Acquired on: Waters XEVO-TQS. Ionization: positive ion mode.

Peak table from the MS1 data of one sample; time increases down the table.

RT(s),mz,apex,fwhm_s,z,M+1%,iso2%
464,598.291,5.5e7,10,-,-,-
464,598.099,4.5e7,10,-,-,-
464,598.675,4.5e7,10,-,-,-
464,598.035,4.4e7,10,-,-,-
464,598.739,3.9e7,8,-,-,-
464,599.059,3.5e7,16,-,-,-
464,832.417,3.5e7,8,-,-,-
466,554.499,5.2e7,12,-,-,-
466,554.371,4.7e7,10,-,-,-
466,554.435,4.7e7,10,-,-,-
466,554.627,4.5e7,10,-,-,-
466,554.307,4.5e7,12,-,-,-
466,554.563,4.4e7,10,-,-,-
466,554.243,4.3e7,12,-,-,-
466,554.691,3.9e7,8,-,-,-
466,554.051,3.8e7,8,-,-,-
466,744.581,3.7e7,10,-,-,-
466,554.883,3.4e7,8,-,-,-
466,555.011,3.4e7,8,-,-,-
466,744.197,3.3e7,12,-,-,-
466,744.389,3.1e7,16,-,-,-
466,599.123,3.0e7,8,-,-,-
466,555.139,2.9e7,8,-,-,-
466,599.251,2.7e7,8,-,-,-
466,744.069,2.7e7,10,-,-,-
466,673.069,2.5e7,14,-,-,-
468,744.645,3.6e7,10,-,-,-
468,554.947,3.5e7,8,-,-,-
468,510.258,3.4e7,8,-,-,-
468,744.325,3.3e7,14,-,-,-
468,744.453,3.3e7,18,-,-,-
468,744.517,3.2e7,14,-,-,-
468,510.514,3.1e7,10,-,-,-
468,744.709,2.9e7,10,-,-,-
468,744.133,2.8e7,10,-,-,-
468,745.285,2.7e7,8,-,-,-
470,700.406,3.7e7,12,-,-,-
470,700.470,3.6e7,16,-,-,-
470,700.342,3.5e7,20,-,-,-
470,700.278,3.4e7,16,-,-,-
470,700.150,3.4e7,18,-,-,-
470,510.194,3.4e7,8,-,-,-
470,700.598,3.3e7,12,-,-,-
470,700.214,3.2e7,12,-,-,-
470,744.261,3.0e7,18,-,-,-
470,700.726,2.9e7,8,-,-,-
470,510.578,2.9e7,8,-,-,-
470,145.533,2.8e7,8,-,-,-
470,700.662,2.8e7,10,-,-,-
470,510.066,2.8e7,10,-,-,-
470,700.022,2.7e7,8,-,-,-
470,701.110,2.6e7,8,-,-,-
472,145.469,6.0e7,10,-,-,-
472,700.534,3.4e7,16,-,-,-
474,612.568,3.7e7,10,-,-,-
474,358.193,3.0e7,10,-,-,-
474,658.216,2.9e7,20,-,-,-
476,612.312,3.8e7,12,-,-,-
476,612.376,3.5e7,10,-,-,-
476,612.632,3.2e7,10,-,-,-
478,612.440,4.0e7,10,-,-,-
478,612.184,3.6e7,12,-,-,-
478,612.504,3.4e7,10,-,-,-
478,612.248,3.3e7,10,-,-,-
478,612.696,3.2e7,8,-,-,-
480,612.120,3.2e7,10,-,-,-
482,573.450,3.4e7,20,-,-,-
482,251.900,3.3e7,10,-,-,-
484,268.805,8.0e7,20,-,-,-
484,268.741,6.8e7,20,-,-,-
484,268.676,5.2e7,12,-,-,-
484,813.531,5.2e7,20,-,-,-
484,816.860,4.6e7,22,-,-,-
484,816.924,4.5e7,22,-,-,-
484,817.372,3.3e7,18,-,-,-
484,251.964,3.3e7,10,-,-,-
484,252.028,3.0e7,18,-,-,-
486,814.491,5.3e7,24,-,-,-
486,814.683,4.9e7,24,-,-,-
486,814.555,4.9e7,24,-,-,-
486,813.275,4.8e7,22,-,-,-
486,814.107,4.7e7,22,-,-,-
486,813.211,4.7e7,20,-,-,-
486,813.339,4.6e7,24,-,-,-
486,813.787,4.5e7,20,-,-,-
486,813.723,4.4e7,20,-,-,-
486,814.747,4.3e7,27,-,-,-
486,814.811,4.2e7,16,-,-,-
486,814.043,4.2e7,22,-,-,-
486,813.851,4.1e7,20,-,-,-
486,813.915,4.1e7,20,-,-,-
486,813.147,3.9e7,16,-,-,-
486,787.026,3.9e7,10,-,-,-
486,801.559,3.7e7,14,-,-,-
486,814.939,3.7e7,16,-,-,-
486,801.495,3.7e7,14,-,-,-
486,789.843,3.6e7,16,-,-,-
486,801.623,3.6e7,14,-,-,-
486,573.386,3.4e7,22,-,-,-
486,801.367,3.3e7,12,-,-,-
